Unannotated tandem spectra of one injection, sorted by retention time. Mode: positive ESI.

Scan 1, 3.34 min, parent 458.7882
80.054	13
89.057	100
133.084	82
144.074	11
177.112	46
188.103	13
199.117	13
221.135	13
239.151	10
243.151	29
265.158	12
309.179	11
422.237	9
457.236	18

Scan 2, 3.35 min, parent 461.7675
89.058	77
102.069	10
131.070	16
133.084	100
155.099	21
166.089	23
177.112	43
210.114	12
232.126	25
254.140	11
335.229	10
395.231	11
450.778	11
459.154	14

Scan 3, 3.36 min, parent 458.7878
89.059	97
103.037	26
133.084	100
144.073	21
155.098	22
166.089	24
177.111	37
199.117	15
221.137	26
237.059	16
243.153	35
265.012	15
436.791	15
450.278	15

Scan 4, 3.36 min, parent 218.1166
113.958	17
117.058	20
131.972	21
155.079	18
158.930	17
169.025	16
171.000	21
186.093	23
187.062	25
201.110	17
202.120	20
205.072	25
214.082	30
218.118	100

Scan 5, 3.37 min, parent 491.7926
89.057	76
133.083	100
166.089	43
177.110	99
210.114	62
221.139	27
232.132	48
243.145	37
461.270	33
472.287	38
480.805	28
483.282	90
483.780	95
489.310	26

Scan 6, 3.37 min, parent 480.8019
80.052	19
89.058	82
133.084	100
134.091	19
177.110	81
187.813	16
188.106	23
199.122	19
221.138	53
254.140	22
472.286	18
472.787	18
473.792	17
479.245	65

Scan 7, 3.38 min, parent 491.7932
89.057	93
133.084	100
144.071	19
177.110	51
188.102	28
199.124	19
210.115	25
221.140	43
243.146	25
472.285	24
472.795	21
480.809	46
483.280	48
483.780	35

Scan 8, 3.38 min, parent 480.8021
89.058	100
127.160	11
133.085	82
144.074	37
144.184	9
168.105	15
177.040	9
177.112	55
188.101	14
221.135	15
265.163	15
371.233	9
461.270	12
479.245	64

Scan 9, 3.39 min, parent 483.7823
87.041	27
89.058	100
133.083	50
144.073	32
166.088	18
177.111	76
199.123	25
210.118	20
221.138	39
241.131	16
254.143	17
297.091	16
472.297	19
481.265	20

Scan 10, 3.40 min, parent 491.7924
89.058	100
133.085	81
144.073	22
166.089	43
177.112	38
188.102	32
199.123	19
221.136	19
472.285	19
481.306	19
481.811	16
483.280	40
483.786	38
491.791	53

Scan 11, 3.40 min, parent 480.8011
87.042	17
89.058	55
131.070	17
133.083	100
144.078	21
155.097	27
166.089	34
177.106	21
188.099	18
221.135	30
243.148	14
420.111	14
441.246	17
479.240	17

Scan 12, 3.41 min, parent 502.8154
87.041	15
89.059	86
133.084	100
144.078	25
155.095	12
166.090	24
177.109	19
188.099	21
219.120	16
221.139	27
232.129	15
243.147	15
254.142	17
501.263	65

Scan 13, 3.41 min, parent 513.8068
89.057	58
133.085	100
144.079	18
166.094	17
188.103	44
210.115	29
254.138	23
494.302	17
502.816	16
503.311	20
505.289	44
505.795	25
506.297	25
512.265	23

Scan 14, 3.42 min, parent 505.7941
87.042	11
89.058	100
90.061	12
133.084	68
134.089	12
144.074	24
177.111	47
188.099	22
210.114	12
221.137	39
232.128	16
254.142	11
331.211	9
472.023	10

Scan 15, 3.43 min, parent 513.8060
89.058	100
133.083	80
166.086	43
177.112	62
188.103	24
210.115	39
276.152	23
502.815	24
503.318	23
505.290	61
505.782	26
506.294	25
512.271	22
513.800	33

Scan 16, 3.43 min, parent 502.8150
87.042	19
89.058	94
133.083	100
155.098	18
177.111	87
188.104	15
199.127	36
221.138	23
222.149	11
232.123	19
331.195	12
441.221	12
494.306	26
501.253	44

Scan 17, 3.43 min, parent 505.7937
89.057	77
103.036	15
117.092	22
133.084	100
144.078	16
177.110	49
188.101	33
199.124	15
210.116	22
232.136	19
265.165	23
354.238	14
494.282	16
502.760	23

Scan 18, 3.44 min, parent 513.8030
89.058	66
133.084	100
134.086	20
155.097	35
166.090	25
177.109	42
199.123	23
210.116	20
232.128	25
309.197	15
320.183	28
389.212	15
505.295	47
505.798	23

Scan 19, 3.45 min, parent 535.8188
89.058	100
133.083	52
177.111	40
193.051	19
210.114	21
232.129	20
254.144	47
276.157	18
505.304	18
516.813	41
524.828	21
527.309	66
527.805	42
528.317	17

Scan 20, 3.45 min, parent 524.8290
89.058	54
102.066	20
107.068	11
133.084	100
166.094	13
177.110	43
188.102	30
199.123	14
210.114	12
221.138	16
243.152	12
479.251	12
516.827	14
523.271	36

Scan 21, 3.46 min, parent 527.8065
87.043	15
89.058	100
133.084	57
166.092	26
177.112	51
188.103	18
210.121	17
221.136	25
252.166	13
265.165	12
397.241	17
502.277	14
525.290	13
525.844	12

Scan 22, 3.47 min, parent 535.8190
87.042	19
89.058	100
133.084	59
177.110	80
188.099	24
232.130	24
254.140	30
276.152	31
277.158	22
524.827	21
527.307	54
527.807	48
533.352	28
533.856	22

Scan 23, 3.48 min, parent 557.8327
89.058	83
133.084	100
177.110	64
188.104	23
221.141	46
232.149	23
283.169	21
398.485	21
492.914	22
546.844	23
549.316	70
549.831	56
549.874	27
557.838	28

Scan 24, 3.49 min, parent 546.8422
87.043	11
89.057	46
133.085	100
177.109	61
178.114	9
188.101	9
221.140	12
232.129	10
243.146	12
347.179	8
397.242	9
516.321	9
545.283	32
546.845	9

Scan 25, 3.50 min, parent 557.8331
89.058	76
90.059	15
133.084	100
144.073	20
177.110	48
188.100	16
221.138	16
546.840	48
547.350	25
549.317	91
549.818	33
555.358	21
555.849	16
557.833	83

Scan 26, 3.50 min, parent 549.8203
89.058	100
133.084	67
144.072	23
166.090	49
177.110	30
197.110	15
210.119	20
221.134	69
221.805	14
230.198	16
232.128	19
265.163	21
276.155	15
283.175	18

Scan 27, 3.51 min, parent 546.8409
89.058	100
133.083	82
166.089	16
175.094	33
177.109	24
188.105	42
199.122	39
221.138	64
232.127	24
243.160	22
265.157	17
415.188	18
461.038	17
545.264	17

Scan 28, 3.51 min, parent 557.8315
89.058	91
102.067	33
117.089	27
124.079	24
133.083	100
144.073	30
166.091	31
177.113	72
188.105	38
221.138	32
546.850	64
547.344	34
549.819	75
557.832	96

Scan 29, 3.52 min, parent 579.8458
89.057	39
90.063	14
133.085	36
177.109	29
188.103	21
199.124	16
232.126	21
254.142	23
568.860	22
569.353	16
571.328	65
571.839	45
577.873	27
579.845	100

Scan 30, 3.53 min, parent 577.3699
89.058	100
133.083	53
177.111	43
193.050	22
232.130	17
254.162	20
538.821	18
558.730	18
568.851	38
569.350	31
571.335	79
571.830	25
575.301	32
577.366	31

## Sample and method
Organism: Homo sapiens
Acquired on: maXis impact HD
This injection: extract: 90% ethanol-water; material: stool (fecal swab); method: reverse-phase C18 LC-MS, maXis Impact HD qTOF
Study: American Gut Phase 1 - Metabolomics
MassIVE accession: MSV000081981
